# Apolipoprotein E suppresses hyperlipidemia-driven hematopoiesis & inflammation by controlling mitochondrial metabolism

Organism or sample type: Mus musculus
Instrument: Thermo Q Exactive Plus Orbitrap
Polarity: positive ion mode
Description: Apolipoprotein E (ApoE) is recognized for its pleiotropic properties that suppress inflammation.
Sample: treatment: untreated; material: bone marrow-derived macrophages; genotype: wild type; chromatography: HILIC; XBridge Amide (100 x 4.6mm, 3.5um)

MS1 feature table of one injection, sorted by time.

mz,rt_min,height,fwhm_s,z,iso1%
155.1177,8.01,2.1e5,8,-,-
737.9886,8.01,1.2e5,20,-,-
159.0915,8.01,1.1e5,28,-,-
217.0818,8.01,7.3e4,12,-,-
134.0269,8.03,5.7e5,10,-,-
202.1071,8.03,4.8e5,8,-,-
236.1641,8.03,4.6e5,10,-,-
733.9949,8.03,2.7e5,29,-,-
731.9974,8.03,2.7e5,12,-,-
163.0966,8.03,2.5e5,8,-,-
735.9913,8.03,2.4e5,15,-,-
132.0655,8.03,2.4e5,49,-,-
189.0576,8.03,2.3e5,8,-,-
211.9840,8.03,1.9e5,15,-,-
184.0967,8.03,1.8e5,10,-,-
103.9551,8.03,1.7e5,59,-,-
196.0068,8.03,1.7e5,13,-,-
195.1223,8.03,1.5e5,10,-,-
84.0807,8.03,1.4e5,45,-,-
168.1228,8.03,1.2e5,30,-,-
729.9996,8.03,1.0e5,36,-,-
154.0861,8.03,8.6e4,10,-,-
203.1025,8.03,8.0e4,12,-,-
247.0575,8.06,1.2e6,7,-,-
258.0736,8.06,1.2e6,7,-,-
122.0711,8.06,9.8e5,13,-,-
136.0617,8.06,7.1e5,47,-,-
186.0871,8.06,6.7e5,7,-,-
391.0718,8.06,6.4e5,8,1,18
309.1262,8.06,6.1e5,10,-,-
144.0477,8.06,5.9e5,12,-,-
198.0103,8.06,5.9e5,15,-,-
158.0810,8.06,5.7e5,32,-,-
160.0966,8.06,5.1e5,10,-,-
201.0730,8.06,5.0e5,8,-,-
258.1697,8.06,4.9e5,8,-,-
172.0966,8.06,4.5e5,12,-,-
275.1099,8.06,4.2e5,10,-,-
159.0763,8.06,3.8e5,30,-,-
102.0549,8.06,3.6e5,35,-,-
204.0864,8.06,3.1e5,8,-,-
144.0654,8.06,3.0e5,51,-,-
138.0548,8.06,2.9e5,10,-,-
142.0862,8.06,2.9e5,10,-,-
209.9870,8.06,2.9e5,15,-,-
337.1419,8.06,2.8e5,18,-,-
310.1303,8.06,2.6e5,10,-,-
194.0095,8.06,2.2e5,13,-,-
156.9837,8.06,2.2e5,15,-,-
146.1174,8.06,2.0e5,8,-,-
224.1125,8.06,2.0e5,8,-,-
174.0760,8.06,2.0e5,30,-,-
200.0075,8.06,1.9e5,13,-,-
151.0963,8.06,1.8e5,40,-,-
272.1855,8.06,1.7e5,8,-,-
155.0701,8.06,1.7e5,8,-,-
188.0915,8.06,1.5e5,12,-,-
69.0448,8.06,1.5e5,30,-,-
126.0549,8.06,1.5e5,42,-,-
168.9605,8.06,1.5e5,12,-,-
76.0392,8.06,1.4e5,67,-,-
114.0550,8.06,1.4e5,35,-,-
189.1230,8.06,1.3e5,17,-,-
125.0708,8.06,1.3e5,38,-,-
160.0424,8.06,1.3e5,10,-,-
154.0608,8.06,1.3e5,7,-,-
291.0836,8.06,1.2e5,7,-,-
176.0916,8.06,1.2e5,12,-,-
232.1176,8.06,1.1e5,12,-,-
232.1540,8.06,1.0e5,23,-,-
183.0763,8.06,9.5e4,25,-,-
170.9574,8.06,9.3e4,12,-,-
207.0776,8.06,9.0e4,10,-,-
226.1071,8.06,7.9e4,12,-,-
187.0963,8.06,7.0e4,7,-,-
158.9809,8.06,6.7e4,13,-,-
111.0916,8.06,6.4e4,27,-,-
214.1072,8.06,6.1e4,8,-,-
122.0809,8.09,1.6e6,12,-,-
104.0527,8.09,8.0e5,12,-,-
128.0705,8.09,5.4e5,57,-,-
224.1854,8.09,5.3e5,45,-,-
264.1591,8.09,4.7e5,8,1,16
104.0705,8.09,4.5e5,33,-,-
190.1070,8.09,3.7e5,12,-,-
151.0578,8.09,3.6e5,12,-,-
410.1371,8.09,3.3e5,10,-,-
375.0978,8.09,3.2e5,10,-,-
114.0660,8.09,3.0e5,17,-,-
243.1336,8.09,2.5e5,10,-,-
221.0918,8.09,2.2e5,7,-,-
113.1072,8.09,2.1e5,13,-,-
199.1075,8.09,1.7e5,59,-,-
156.0652,8.09,1.6e5,7,-,-
292.1750,8.09,1.5e5,18,-,-
141.0656,8.09,1.4e5,28,-,-
259.1651,8.09,1.3e5,7,-,-
100.0756,8.09,1.3e5,23,-,-
279.0929,8.09,1.3e5,12,-,-
311.1247,8.09,1.2e5,7,-,-
276.1801,8.09,1.2e5,10,-,-
188.1279,8.09,1.2e5,52,-,-
312.1549,8.09,1.1e5,10,-,-
413.0535,8.09,1.0e5,8,-,-
186.1123,8.09,1.0e5,10,-,-
209.0919,8.09,9.7e4,8,-,-
266.1059,8.09,9.3e4,22,-,-
228.1955,8.09,9.2e4,13,-,-
110.0711,8.09,9.0e4,7,-,-
260.1601,8.09,8.6e4,7,-,-
278.1050,8.09,8.4e4,8,-,-
88.1120,8.09,6.9e4,15,-,-
222.0547,8.12,1.6e6,25,1,8
118.0813,8.12,9.2e5,8,-,-
194.1173,8.12,8.7e5,22,1,19
146.0810,8.12,7.8e5,12,-,-
186.0578,8.12,7.7e5,12,-,-
101.0709,8.12,6.7e5,23,-,-
175.1075,8.12,5.3e5,10,-,-
152.0704,8.12,4.5e5,20,-,-
168.0628,8.12,4.4e5,8,-,-
106.0861,8.12,4.0e5,12,-,-
150.0531,8.12,3.8e5,10,-,-
166.0512,8.12,2.5e5,25,-,-
162.0758,8.12,1.8e5,17,-,-
86.0599,8.12,1.8e5,15,-,-
127.0501,8.12,1.5e5,7,-,-
150.0504,8.12,1.5e5,12,-,-
151.0550,8.12,1.4e5,13,-,-
230.9161,8.12,1.4e5,17,-,-
240.0651,8.12,1.3e5,25,-,-
290.1958,8.12,1.3e5,15,-,-
262.2011,8.12,1.3e5,13,-,-
131.0815,8.12,1.3e5,52,-,-
134.0811,8.12,1.2e5,17,-,-
346.3308,8.12,1.2e5,15,-,-
132.0768,8.12,1.1e5,10,-,-
138.0661,8.12,9.6e4,7,-,-
150.1121,8.12,9.3e4,10,-,-
126.0218,8.12,9.3e4,18,-,-
232.0485,8.12,9.0e4,7,-,-
217.1044,8.12,8.9e4,18,-,-
156.1018,8.12,8.5e4,24,-,-
244.1905,8.12,8.4e4,62,-,-
226.0474,8.12,8.2e4,7,-,-
224.0944,8.12,8.1e4,20,-,-
408.1789,8.12,6.8e4,22,-,-
203.0313,8.15,9.1e5,7,-,-
250.1799,8.15,6.3e5,10,1,21
206.0772,8.15,5.7e5,25,-,-
182.1021,8.15,5.4e5,17,-,-
130.0862,8.15,5.1e5,22,-,-
162.1123,8.15,2.6e5,12,-,-
194.1021,8.15,2.3e5,5,-,-
278.1746,8.15,2.3e5,10,-,-
224.0878,8.15,1.7e5,25,-,-
88.0756,8.15,1.7e5,32,-,-
246.2060,8.15,1.7e5,20,-,-
190.1436,8.15,1.0e5,23,-,-
120.0555,8.15,1.0e5,32,-,-
218.0333,8.15,8.1e4,10,-,-
213.1231,8.15,7.8e4,40,-,-
300.2011,8.15,7.2e4,22,-,-
241.0492,8.17,1.2e6,25,1,10
200.0227,8.17,9.6e5,25,-,-
140.0016,8.17,5.0e5,25,-,-
118.1002,8.17,4.3e5,10,-,-
225.0717,8.17,3.8e5,27,-,-
199.9989,8.17,2.7e5,25,-,-
121.9743,8.17,2.4e5,17,-,-
199.0727,8.17,2.0e5,12,-,-
61.0286,8.17,1.8e5,30,-,-
170.1287,8.17,1.8e5,22,-,-
118.1206,8.17,1.5e5,10,-,-
97.0760,8.17,1.5e5,28,-,-
260.0440,8.17,1.3e5,17,-,-
158.1538,8.17,1.3e5,22,-,-
197.9604,8.17,1.2e5,20,-,-
118.6855,8.17,1.1e5,13,-,-
185.0211,8.17,1.1e5,22,-,-
402.0973,8.17,1.1e5,8,-,-
118.1813,8.17,1.1e5,8,-,-
124.0239,8.17,1.1e5,22,-,-
208.0748,8.17,1.1e5,22,-,-
139.0176,8.17,1.0e5,17,-,-
175.0010,8.17,9.5e4,15,-,-
121.0395,8.17,8.6e4,13,-,-
215.9831,8.17,8.2e4,13,-,-
239.0693,8.17,8.1e4,12,-,-
227.0693,8.17,8.0e4,17,-,-
84.0443,8.17,7.4e4,40,-,-
117.9909,8.17,6.8e4,10,-,-
60.0446,8.20,7.1e5,50,-,-
199.0387,8.20,3.6e5,25,-,-
200.9965,8.20,2.6e5,22,-,-
184.0451,8.20,2.6e5,20,-,-
70.0652,8.20,2.4e5,60,-,-
129.0657,8.20,2.3e5,62,-,-
67.0417,8.20,2.1e5,48,-,-
187.1262,8.20,1.9e5,48,-,-
94.0525,8.20,1.6e5,33,-,-
238.9868,8.20,1.5e5,13,-,-
214.9424,8.20,1.1e5,13,-,-
444.1247,8.20,8.3e4,10,-,-
111.0553,8.20,7.6e4,23,-,-
172.1525,8.20,6.4e4,15,-,-
506.2768,8.20,6.2e4,15,-,-
178.0860,8.23,9.1e5,13,1,14
118.0918,8.23,8.1e5,15,1,12
118.0380,8.23,6.5e5,12,-,-
118.0713,8.23,4.5e5,12,-,-
118.1017,8.23,3.7e5,13,-,-
118.0930,8.23,3.5e5,12,-,-
257.1470,8.23,2.7e5,7,-,-
82.9448,8.23,2.1e5,18,-,-
206.0272,8.23,1.4e5,12,-,-
180.9782,8.23,9.5e4,13,-,-
118.0826,8.26,1.7e6,10,-,-
251.1962,8.26,8.4e5,8,-,-
202.1548,8.26,6.2e5,8,-,-
221.1857,8.26,4.7e5,8,-,-
183.0613,8.26,4.7e5,27,-,-
118.0788,8.26,3.7e5,15,-,-
202.1799,8.26,3.7e5,27,-,-
124.0868,8.26,3.7e5,23,-,-
74.0600,8.26,3.5e5,45,-,-
118.0943,8.26,2.9e5,17,-,-
687.2123,8.26,1.4e5,10,-,-
108.0681,8.26,1.2e5,56,-,-
123.9714,8.26,1.2e5,13,-,-
199.1802,8.26,1.2e5,28,-,-
260.1241,8.26,1.1e5,7,-,-
117.0740,8.26,9.4e4,27,-,-
351.1573,8.26,9.0e4,8,-,-
110.0600,8.26,6.1e4,10,-,-
328.1385,8.28,1.0e6,17,1,16
247.1663,8.28,7.7e5,20,1,12
104.9922,8.28,6.8e5,15,-,-
80.9478,8.28,6.6e5,17,-,-
199.0010,8.28,6.4e5,25,-,-
123.0551,8.28,6.3e5,55,-,-
222.0047,8.28,5.0e5,15,-,-
207.1588,8.28,4.4e5,50,-,-
118.1348,8.28,4.1e5,8,-,-
146.0186,8.28,2.8e5,15,-,-
117.4901,8.28,2.4e5,15,-,-
153.0899,8.28,2.3e5,7,-,-
117.1136,8.28,1.9e5,7,-,-
65.0193,8.28,1.5e5,22,-,-
120.0654,8.28,1.4e5,52,-,-
157.0971,8.28,1.3e5,7,-,-
230.1498,8.28,1.2e5,8,-,-
268.1038,8.28,1.2e5,55,-,-
129.1020,8.28,1.1e5,28,-,-
131.1178,8.28,9.6e4,35,-,-
367.1492,8.28,8.9e4,10,-,-
230.8099,8.28,8.4e4,13,-,-
122.0962,8.28,7.4e4,25,-,-
176.1483,8.31,2.6e5,8,-,-
440.1481,8.31,2.5e5,10,-,-
186.9951,8.31,1.5e5,10,-,-
266.1749,8.31,1.1e5,17,-,-
114.0913,8.31,1.1e5,30,-,-
279.0384,8.31,9.2e4,7,-,-
294.1723,8.31,8.8e4,18,-,-
96.0443,8.31,8.5e4,25,-,-
91.0582,8.31,8.3e4,25,-,-
366.0941,8.31,7.0e4,13,-,-
139.0501,8.34,1.4e6,17,1,8
236.1642,8.34,1.4e6,8,1,17
258.1698,8.34,4.9e5,10,-,-
204.1307,8.34,3.3e5,7,-,-
282.1192,8.37,6.7e5,7,-,-
158.1650,8.37,5.8e5,8,-,-
60.0558,8.37,5.4e5,8,-,-
129.1385,8.37,3.3e5,7,-,-
170.8542,8.37,2.7e5,13,-,-
148.0966,8.37,2.5e5,15,-,-
246.7839,8.37,2.0e5,12,-,-
182.0896,8.37,1.8e5,8,-,-
223.1075,8.37,1.7e5,12,-,-
244.7866,8.37,1.6e5,8,-,-
180.9870,8.37,1.4e5,13,-,-
262.9771,8.37,1.3e5,8,-,-
226.1047,8.40,1.6e6,7,-,-
281.0894,8.40,9.3e5,7,-,-
98.9187,8.40,8.2e5,20,-,-
237.9787,8.40,7.5e5,23,-,-
123.0439,8.40,5.1e5,13,-,-
202.9691,8.40,4.3e5,10,-,-
375.0977,8.40,3.9e5,7,-,-
402.0970,8.40,2.9e5,7,-,-
336.6901,8.40,2.9e5,7,-,-
211.2730,8.40,2.2e5,8,-,-
147.0439,8.40,2.2e5,13,-,-
304.0609,8.40,1.9e5,13,-,-
172.8513,8.40,1.9e5,15,-,-
210.0523,8.40,1.8e5,7,-,-
213.9342,8.40,1.8e5,35,-,-
137.9481,8.40,1.8e5,13,-,-
315.9508,8.40,1.7e5,8,-,-
366.8909,8.40,1.7e5,7,-,-
183.0778,8.40,1.1e5,8,-,-
180.0865,8.40,8.9e4,8,-,-
277.1044,8.40,8.9e4,8,-,-
397.1129,8.42,7.0e5,7,-,-
183.0052,8.42,6.8e5,12,-,-
262.7580,8.42,6.3e5,20,-,-
260.7607,8.42,5.4e5,20,-,-
196.9522,8.42,2.6e5,22,-,-
251.9565,8.42,2.1e5,7,-,-
280.9494,8.42,2.0e5,17,-,-
119.0490,8.42,1.9e5,10,-,-
270.8847,8.42,1.6e5,17,-,-
331.0606,8.42,1.6e5,8,-,-
316.0110,8.45,1.0e6,13,-,-
136.9326,8.45,5.1e5,16,-,-
94.9295,8.45,4.4e5,12,-,-
256.9821,8.45,3.1e5,13,-,-
84.9112,8.45,2.2e5,17,-,-
343.8597,8.45,1.6e5,10,-,-
294.9290,8.48,8.2e5,18,-,-
331.9250,8.48,6.6e5,13,-,-
176.8751,8.48,6.2e5,16,-,-
318.0083,8.48,5.5e5,8,-,-
333.9222,8.48,3.3e5,12,-,-
429.9018,8.48,3.3e5,10,-,-
264.7551,8.48,3.0e5,20,-,-
368.8612,8.48,2.5e5,16,-,-
136.9308,8.48,2.4e5,10,-,-
341.8625,8.48,2.2e5,13,-,-
196.9995,8.48,1.9e5,15,-,-
441.8367,8.48,1.9e5,12,-,-
290.8836,8.48,1.5e5,12,-,-
136.9343,8.51,1.2e6,10,-,-
355.9693,8.51,1.1e6,10,-,-
159.1127,8.51,6.3e5,23,-,-
190.8228,8.51,5.9e5,16,-,-
463.8837,8.51,5.0e5,13,-,-
438.0322,8.51,3.7e5,13,-,-
360.7345,8.51,3.4e5,13,-,-
556.6880,8.51,2.4e5,12,-,-
136.9225,8.51,2.1e5,10,-,-
456.7140,8.51,2.1e5,12,-,-
141.9126,8.51,1.9e5,13,-,-
431.8988,8.51,1.9e5,13,-,-
527.8787,8.51,1.7e5,8,-,-
112.8817,8.51,1.6e5,15,-,-
178.8731,8.51,1.3e5,10,-,-
62.0602,8.51,1.1e5,15,-,-
79.9813,8.51,1.1e5,13,-,-
305.9900,8.51,1.1e5,10,-,-
288.7999,8.53,1.0e6,13,-,-
482.7562,8.53,9.4e5,13,-,-
139.9145,8.53,9.4e5,15,-,-
269.9278,8.53,9.1e5,13,-,-
365.9069,8.53,9.0e5,15,-,-
585.9051,8.53,6.8e5,13,-,-
508.7987,8.53,6.6e5,13,-,-
164.9349,8.53,6.4e5,13,-,-
453.9463,8.53,6.1e5,10,-,-
79.9874,8.53,6.0e5,13,-,-
578.7351,8.53,5.6e5,13,-,-
386.7768,8.53,5.5e5,13,-,-
79.9916,8.53,5.1e5,13,-,-
484.7537,8.53,3.8e5,13,-,-
165.9665,8.53,3.7e5,13,-,-
678.7090,8.53,3.5e5,10,-,-
234.9011,8.53,3.4e5,13,-,-
563.8584,8.53,2.9e5,12,-,-
237.8916,8.53,2.8e5,13,-,-
358.7372,8.53,2.7e5,13,-,-
118.8889,8.53,2.5e5,15,-,-
194.9454,8.53,2.4e5,15,-,-
536.0089,8.53,2.4e5,10,-,-
507.8040,8.53,2.4e5,8,-,-
357.9671,8.53,2.3e5,12,-,-
458.7116,8.53,2.0e5,13,-,-
362.7319,8.53,2.0e5,12,-,-
206.9818,8.53,2.0e5,13,-,-
295.9483,8.53,2.0e5,8,-,-
551.9230,8.53,1.9e5,10,-,-
79.9631,8.53,1.8e5,15,-,-
140.9423,8.53,1.8e5,8,-,-
222.8996,8.53,1.8e5,7,-,-
308.8309,8.53,1.7e5,10,-,-
460.7092,8.53,1.5e5,12,-,-
757.8121,8.53,1.4e5,7,-,-
80.0162,8.53,1.3e5,12,-,-
196.9611,8.56,1.4e6,15,-,-
384.7791,8.56,1.2e6,13,-,-
140.9362,8.56,1.2e6,15,-,-
214.8678,8.56,9.8e5,13,-,-
234.9047,8.56,8.7e5,13,-,-
122.9244,8.56,7.9e5,13,-,-
112.8998,8.56,7.6e5,15,-,-
318.8781,8.56,6.6e5,12,-,-
79.9921,8.56,6.0e5,17,-,-
205.9614,8.56,5.3e5,15,-,-
367.9044,8.56,4.9e5,18,-,-
